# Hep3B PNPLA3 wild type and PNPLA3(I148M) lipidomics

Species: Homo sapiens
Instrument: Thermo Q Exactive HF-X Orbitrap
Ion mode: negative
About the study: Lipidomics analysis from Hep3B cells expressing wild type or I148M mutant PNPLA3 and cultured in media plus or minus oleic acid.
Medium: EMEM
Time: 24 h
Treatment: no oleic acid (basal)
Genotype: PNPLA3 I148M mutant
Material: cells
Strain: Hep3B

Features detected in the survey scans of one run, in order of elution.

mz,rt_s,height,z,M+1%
329.2333,556,3.8e4,-,-
359.0707,557,4.6e4,-,-
387.1028,557,4.6e4,-,-
446.9057,557,4.1e4,-,-
678.4714,557,3.7e4,-,-
212.9645,558,4.1e4,-,-
629.4430,558,3.8e4,-,-
304.9140,558,3.8e4,-,-
692.4658,559,6.8e4,-,-
559.4001,559,6.7e4,-,-
756.4827,560,9.3e4,1,51
744.4840,560,5.0e4,-,-
831.5033,561,1.0e5,1,43
940.5670,561,8.7e4,1,47
916.5320,561,5.8e4,1,68
311.2229,561,3.8e4,-,-
797.5346,562,2.8e5,-,-
730.4673,562,6.0e4,-,-
826.5233,562,5.2e4,1,70
294.9821,562,3.6e4,-,-
804.5193,563,1.3e5,1,51
1086.6792,563,1.0e5,1,75
1085.4810,563,7.4e4,-,-
1011.4807,563,7.1e4,-,-
949.5068,564,2.7e5,1,70
1287.7418,564,1.2e5,1,71
1017.4942,564,1.1e5,1,59
1020.4636,564,4.7e4,-,-
839.6192,564,3.9e4,-,-
953.4804,564,3.8e4,-,-
816.5015,564,2.8e5,-,-
918.5474,564,6.7e4,-,-
896.4677,564,5.0e4,-,-
1079.4647,564,3.7e4,-,-
227.0922,565,4.4e4,-,-
754.5036,566,1.5e5,1,39
975.5219,566,8.8e4,-,-
783.5867,566,3.9e4,-,-
866.5164,567,1.7e5,1,49
884.4892,567,1.0e5,-,-
952.4760,567,8.3e4,-,-
688.4916,568,2.5e5,1,49
742.5488,568,1.5e5,1,49
817.5049,568,1.3e5,1,31
924.5764,568,7.6e4,1,57
871.5502,568,6.2e4,1,68
809.5262,568,3.7e4,-,-
738.5087,569,7.7e4,-,-
878.4713,570,4.3e4,-,-
1014.4469,570,4.0e4,-,-
369.3374,571,7.7e4,-,-
976.5259,571,7.0e4,-,-
885.4925,571,5.4e4,-,-
256.9549,571,4.6e4,-,-
218.8776,571,4.2e4,-,-
608.4506,571,4.1e4,-,-
297.0591,571,3.8e4,-,-
652.4563,573,1.2e5,1,49
733.5038,573,2.6e5,-,-
721.5507,573,2.5e5,1,46
828.4794,573,1.4e5,1,61
835.5396,573,1.0e5,-,-
813.5481,573,6.8e4,-,-
787.5337,573,6.5e4,-,-
890.4498,573,5.6e4,-,-
632.3912,573,4.9e4,-,-
895.5354,574,6.4e4,-,-
896.4671,574,5.9e4,-,-
934.5042,574,4.4e4,-,-
792.5406,575,9.9e4,1,38
778.4647,575,8.5e4,1,52
786.5316,576,1.1e5,-,-
734.5068,576,9.6e4,-,-
314.1122,576,3.9e4,-,-
847.5490,576,3.8e4,-,-
795.5194,577,3.0e5,-,-
775.6175,577,5.9e4,-,-
737.5798,577,4.5e4,-,-
960.5191,578,7.0e4,-,-
904.4881,578,4.3e4,-,-
875.5641,579,2.9e5,1,39
1019.2231,579,1.1e5,1,85
893.5352,579,9.5e4,-,-
910.5035,579,6.9e4,-,-
839.6181,579,3.8e4,-,-
773.5202,580,2.4e5,-,-
223.0280,580,1.3e5,-,-
871.5366,580,9.2e4,1,70
313.0785,580,7.6e4,-,-
409.3113,580,4.0e4,-,-
842.5165,581,2.2e5,1,58
777.5392,581,1.9e5,-,-
1129.4686,581,6.3e4,-,-
356.1439,581,5.4e4,-,-
993.4931,582,2.8e5,1,63
793.5028,582,1.6e5,-,-
780.5182,582,1.5e5,-,-
482.3354,582,6.2e4,-,-
1716.0462,583,2.5e5,1,75
299.9189,583,1.9e5,-,-
